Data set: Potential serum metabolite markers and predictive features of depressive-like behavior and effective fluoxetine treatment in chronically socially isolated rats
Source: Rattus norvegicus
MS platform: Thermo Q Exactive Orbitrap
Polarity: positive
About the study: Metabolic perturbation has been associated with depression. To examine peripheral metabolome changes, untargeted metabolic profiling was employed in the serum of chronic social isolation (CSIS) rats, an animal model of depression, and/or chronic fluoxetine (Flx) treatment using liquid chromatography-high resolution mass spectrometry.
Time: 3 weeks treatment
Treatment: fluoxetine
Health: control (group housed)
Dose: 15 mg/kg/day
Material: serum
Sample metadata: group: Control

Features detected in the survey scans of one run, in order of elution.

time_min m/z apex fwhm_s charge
2.05 156.101 1.7e5 10 -
2.05 172.088 1.3e5 20 -
2.05 143.085 1.1e5 23 -
2.05 225.075 1.1e5 20 -
2.05 533.324 1.0e5 47 1
2.05 152.026 8.8e4 27 -
2.05 83.069 8.6e4 37 -
2.05 83.053 8.3e4 17 -
2.05 250.080 7.9e4 23 -
2.05 130.077 7.4e4 27 -
2.05 209.043 7.2e4 20 -
2.05 542.822 5.8e4 27 -
2.05 127.086 5.4e4 20 -
2.05 167.039 5.3e4 27 -
2.05 142.077 4.9e4 23 -
2.05 182.009 4.1e4 66 -
2.05 83.073 3.9e4 30 -
2.05 256.100 3.1e4 47 -
2.05 131.081 2.9e4 60 -
2.05 127.053 2.6e4 17 -
2.05 350.268 2.3e4 40 -
2.11 164.073 3.8e5 13 -
2.11 167.073 2.9e5 17 1
2.11 486.178 2.2e5 10 -
2.11 643.427 2.2e5 13 -
2.11 168.080 1.3e5 23 -
2.11 285.097 1.0e5 20 -
2.11 144.093 9.2e4 23 -
2.11 309.180 9.1e4 13 -
2.11 83.040 6.2e4 23 -
2.11 144.057 5.5e4 20 -
2.11 223.994 5.0e4 20 -
2.11 224.111 4.4e4 17 -
2.11 157.097 3.9e4 27 -
2.11 137.014 3.7e4 20 -
2.11 99.063 2.6e4 50 -
2.11 83.076 2.6e4 23 -
2.11 285.334 2.3e4 17 -
2.16 224.095 6.9e5 17 -
2.16 83.063 6.8e5 33 -
2.16 165.010 6.7e5 27 1
2.16 60.045 6.3e5 86 -
2.16 170.081 4.5e5 17 -
2.16 136.061 3.6e5 17 -
2.16 128.062 3.5e5 27 -
2.16 251.102 3.3e5 13 -
2.16 224.068 3.2e5 27 -
2.16 82.048 2.9e5 132 -
2.16 207.049 2.4e5 20 -
2.16 138.994 2.4e5 27 -
2.16 224.065 2.0e5 20 -
2.16 219.174 1.9e5 13 -
2.16 207.067 1.7e5 23 -
2.16 390.149 1.3e5 13 -
2.16 224.104 1.1e5 33 -
2.16 116.062 9.7e4 27 -
2.16 143.007 8.2e4 23 -
2.16 142.023 8.1e4 23 -
2.16 178.041 7.7e4 27 -
2.16 140.991 6.5e4 23 -
2.16 327.190 6.4e4 13 -
2.16 114.010 5.1e4 20 -
2.16 89.038 4.9e4 23 -
2.16 171.080 3.6e4 13 -
2.16 542.844 2.8e4 13 -
2.16 109.071 2.7e4 70 -
2.22 689.391 1.2e6 13 -
2.22 430.294 1.2e6 13 -
2.22 483.342 5.9e5 10 1
2.22 448.305 2.0e5 20 -
2.22 447.158 8.8e4 17 -
2.22 412.283 8.7e4 10 -
2.22 76.039 5.9e4 59 -
2.22 83.081 5.8e4 40 -
2.22 256.299 5.1e4 40 -
2.22 164.037 3.1e4 27 -
2.22 322.131 2.8e4 27 -
2.22 96.057 2.4e4 60 -
2.22 101.038 2.1e4 13 -
2.27 703.407 3.0e5 13 1
2.27 226.143 9.1e4 23 -
2.27 185.092 3.8e4 10 -
2.33 480.331 7.1e5 13 1
2.33 534.345 2.9e5 13 1
2.33 141.102 1.5e5 13 -
2.33 272.060 1.3e5 10 -
2.33 564.358 1.0e5 17 -
2.33 497.357 6.5e4 13 -
2.33 133.064 3.7e4 43 -
2.33 114.055 3.4e4 13 -
2.33 256.175 2.5e4 23 -
2.39 160.097 3.8e5 13 -
2.39 134.081 2.9e5 13 -
2.39 734.576 1.4e5 13 -
2.39 145.097 1.1e5 13 -
2.39 295.164 6.7e4 13 -
2.39 220.088 3.0e4 20 -
2.39 500.357 2.5e4 23 -
2.39 79.021 2.2e4 30 -
2.39 388.132 1.8e4 20 -
